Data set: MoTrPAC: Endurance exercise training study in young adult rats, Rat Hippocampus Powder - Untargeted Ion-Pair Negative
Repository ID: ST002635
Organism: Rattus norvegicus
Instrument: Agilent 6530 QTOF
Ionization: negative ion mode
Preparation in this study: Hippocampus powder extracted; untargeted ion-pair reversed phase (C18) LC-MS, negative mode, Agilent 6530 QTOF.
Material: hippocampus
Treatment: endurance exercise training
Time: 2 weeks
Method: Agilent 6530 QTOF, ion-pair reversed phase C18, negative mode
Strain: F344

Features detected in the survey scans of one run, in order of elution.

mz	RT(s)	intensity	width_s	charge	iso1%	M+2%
823.045	465	1.4e3	6	-	-	-
830.105	465	1.4e3	6	-	-	-
1112.117	465	1.0e3	8	-	-	-
592.059	465	9.9e2	8	-	-	-
566.092	465	9.3e2	5	-	-	-
429.021	466	3.3e3	7	-	-	-
711.030	466	1.8e3	4	-	-	-
168.991	466	1.3e3	8	-	-	-
852.090	466	1.3e3	5	-	-	-
1134.097	466	9.9e2	7	-	-	-
516.995	466	9.3e2	8	-	-	-
96.970	467	1.3e3	11	-	-	-
621.000	467	1.3e3	9	-	-	-
733.015	467	1.2e3	11	-	-	-
887.051	469	1.2e3	8	-	-	-
702.134	470	3.9e3	4	1	22	-
775.039	470	2.0e3	5	-	-	-
724.117	470	1.3e3	5	-	-	-
1099.072	470	1.0e3	6	-	-	-
865.069	470	9.6e2	9	-	-	-
553.046	471	1.9e3	10	-	-	-
503.000	471	1.9e3	8	-	-	-
627.068	471	1.8e3	6	-	-	-
706.991	471	1.6e3	8	-	-	-
511.038	471	1.6e3	5	-	-	-
797.019	471	1.6e3	6	-	-	-
524.982	471	1.5e3	7	-	-	-
1053.008	471	1.5e3	6	-	-	-
471.041	471	1.4e3	7	-	-	-
1143.044	471	1.4e3	6	-	-	-
536.991	471	1.2e3	6	-	-	-
1048.152	471	1.1e3	5	-	-	-
945.037	471	1.0e3	6	-	-	-
967.019	471	1.0e3	8	-	-	-
1036.031	471	9.9e2	7	-	-	-
630.108	471	9.4e2	6	-	-	-
959.004	471	8.7e2	7	-	-	-
1163.078	472	2.3e3	6	1	47	-
1185.059	472	2.1e3	7	1	66	-
789.004	472	2.0e3	6	-	-	-
1031.027	472	2.0e3	7	-	-	-
1121.056	472	1.6e3	8	1	52	-
1113.040	472	1.4e3	6	-	-	-
745.031	472	1.3e3	5	-	-	-
907.095	472	1.2e3	5	-	-	-
1091.050	472	1.2e3	7	-	-	-
482.995	472	1.1e3	8	-	-	-
627.020	472	1.1e3	7	-	-	-
438.972	472	1.1e3	5	-	-	-
768.970	472	9.7e2	5	-	-	-
530.995	472	9.3e2	7	-	-	-
691.029	473	3.3e3	7	1	37	-
405.031	473	2.2e3	8	-	-	-
429.988	473	1.8e3	7	-	-	-
423.967	473	1.7e3	7	-	-	-
748.006	473	1.4e3	6	-	-	-
1135.022	473	1.1e3	8	-	-	-
769.987	473	1.0e3	6	-	-	-
1049.022	473	9.4e2	7	-	-	-
422.954	474	2.9e3	7	-	-	-
767.023	474	2.2e3	6	-	-	-
1009.045	474	2.0e3	6	-	-	-
427.014	474	1.9e3	7	-	-	-
1100.044	474	1.6e3	11	1	62	-
492.984	474	1.3e3	6	-	-	-
1037.046	474	1.2e3	8	-	-	-
700.154	474	1.0e3	7	-	-	-
1189.104	474	9.7e2	7	-	-	-
509.016	475	1.9e3	7	-	-	-
481.016	475	1.3e3	8	-	-	-
606.984	475	1.2e3	4	-	-	-
1116.005	475	9.9e2	10	-	-	-
560.199	475	9.2e2	7	-	-	-
1032.035	477	2.2e3	8	-	-	-
1054.010	477	2.0e3	4	1	42	-
1010.051	477	1.7e3	9	-	-	-
968.034	477	1.0e3	6	-	-	-
1019.048	478	2.3e3	4	-	-	-
1041.032	478	2.2e3	5	-	-	-
1079.024	478	1.7e3	6	-	-	-
955.904	478	8.6e2	6	-	-	-
532.010	479	3.1e3	8	1	20	-
1071.051	479	3.0e3	5	-	-	-
422.924	479	2.0e3	5	-	-	-
1093.031	479	1.9e3	8	1	68	-
782.063	479	1.4e3	5	-	-	-
902.010	479	1.3e3	5	-	-	-
992.038	479	1.2e3	6	-	-	-
644.016	479	1.1e3	6	-	-	-
818.001	479	1.1e3	6	-	-	-
493.993	479	1.0e3	8	-	-	-
970.053	479	1.0e3	5	-	-	-
1039.969	479	1.0e3	5	-	-	-
1178.009	479	9.1e2	5	-	-	-
78.954	479	8.8e2	4	-	-	-
1065.042	480	3.5e3	6	-	-	-
754.008	480	3.1e3	5	-	-	-
1087.020	480	2.6e3	6	-	-	-
268.897	480	1.6e3	6	-	-	-
801.989	480	1.4e3	6	-	-	-
61.985	480	1.4e3	6	-	-	-
1095.564	480	1.2e3	4	-	-	-
481.971	480	8.8e2	5	-	-	-
517.002	481	3.9e3	6	-	-	-
1091.577	481	2.7e3	5	2	74	-
1084.069	481	2.4e3	5	2	95	-
431.988	481	2.4e3	6	-	-	-
446.933	481	1.9e3	5	-	-	-
1066.064	481	1.9e3	6	-	-	-
921.049	481	1.4e3	4	-	-	-
797.073	481	1.4e3	6	-	-	-
825.993	481	1.3e3	5	-	-	-
895.045	481	1.3e3	5	-	-	-
461.943	481	1.3e3	5	-	-	-
1154.020	481	1.2e3	6	-	-	-
1083.058	481	1.2e3	5	-	-	-
917.011	481	1.2e3	4	-	-	-
903.044	481	1.2e3	4	-	-	-
444.984	481	1.2e3	5	-	-	-
913.546	481	1.0e3	4	-	-	-
592.029	481	9.1e2	5	-	-	-
1066.580	481	9.0e2	4	-	-	-
816.999	482	3.7e3	6	-	-	-
1139.021	482	2.8e3	6	-	-	-
348.062	482	2.8e3	5	-	-	-
1119.044	482	2.3e3	6	-	-	-
910.058	482	2.0e3	4	2	107	-
763.006	482	2.0e3	5	-	-	-
1076.084	482	1.5e3	5	-	-	-
902.554	482	1.5e3	4	-	-	-
1091.090	482	1.4e3	6	-	-	-
1126.038	482	1.4e3	5	-	-	-
1195.995	482	1.3e3	4	-	-	-
906.571	482	1.3e3	4	-	-	-
918.053	482	1.1e3	10	-	-	-
845.005	482	1.0e3	6	-	-	-
1193.027	482	9.7e2	5	-	-	-
939.002	482	9.6e2	8	-	-	-
1087.550	482	8.9e2	5	-	-	-
755.008	483	1.0e3	6	-	-	-
1139.099	485	3.0e3	4	1	37	-
460.020	485	1.8e3	4	-	-	-
323.029	485	1.7e3	3	-	-	-
1071.123	485	1.3e3	9	-	-	-
770.074	485	1.0e3	5	-	-	-
1034.133	485	8.9e2	6	-	-	-
384.033	486	1.7e3	5	-	-	-
1196.075	486	1.4e3	6	-	-	-
699.073	487	1.7e3	9	1	43	-
1062.132	487	1.1e3	7	-	-	-
1106.098	487	1.1e3	8	-	-	-
1128.080	487	9.6e2	4	-	-	-
1051.944	487	9.3e2	20	-	-	-
130.945	488	1.1e3	5	-	-	-
684.064	489	1.2e3	10	-	-	-
721.056	490	1.6e3	6	-	-	-
480.983	490	1.1e3	10	-	-	-
422.994	492	1.2e3	7	-	-	-
134.048	498	1.2e3	7	-	-	-
463.011	501	1.8e3	5	-	-	-
434.073	502	1.1e3	7	-	-	-
61.989	504	3.8e3	13	-	-	-
130.945	505	1.4e3	14	-	-	-
819.084	508	2.2e3	5	-	-	-
511.065	508	1.4e3	14	-	-	-
813.073	509	3.9e3	14	-	-	-
1070.149	509	3.8e3	10	2	70	-
1056.184	509	3.6e3	12	1	42	-
504.045	509	3.0e3	14	-	-	-
738.084	509	2.2e3	14	-	-	-
666.100	509	1.4e3	11	-	-	-
319.039	509	1.4e3	12	-	-	-
63.132	509	1.2e3	8	-	-	-
518.068	509	1.1e3	5	-	-	-
732.085	509	9.0e2	8	-	-	-
62.974	509	8.8e2	10	-	-	-
444.028	510	4.0e3	12	-	-	-
63.454	510	3.2e3	9	-	-	-
1096.102	510	3.2e3	12	-	-	-
885.623	510	2.8e3	8	-	-	-
62.333	510	2.4e3	8	-	-	-
792.090	510	2.1e3	13	-	-	-
63.373	510	1.7e3	7	-	-	-
62.174	510	1.7e3	8	-	-	-
1013.162	510	1.6e3	8	-	-	-
60.904	510	1.4e3	9	-	-	-
443.985	510	1.4e3	10	-	-	-
410.053	510	1.2e3	12	-	-	-
51.227	510	1.0e3	10	-	-	-
61.739	510	9.4e2	7	-	-	-
125.578	510	9.0e2	5	-	-	-
60.038	511	3.7e3	6	-	-	-
60.116	511	3.2e3	7	-	-	-
59.802	511	3.1e3	8	-	-	-
61.114	511	2.9e3	7	-	-	-
59.854	511	2.6e3	6	-	-	-
124.458	511	2.2e3	4	-	-	-
89.837	511	2.0e3	6	-	-	-
89.650	511	1.8e3	6	-	-	-
61.855	511	1.7e3	6	-	-	-
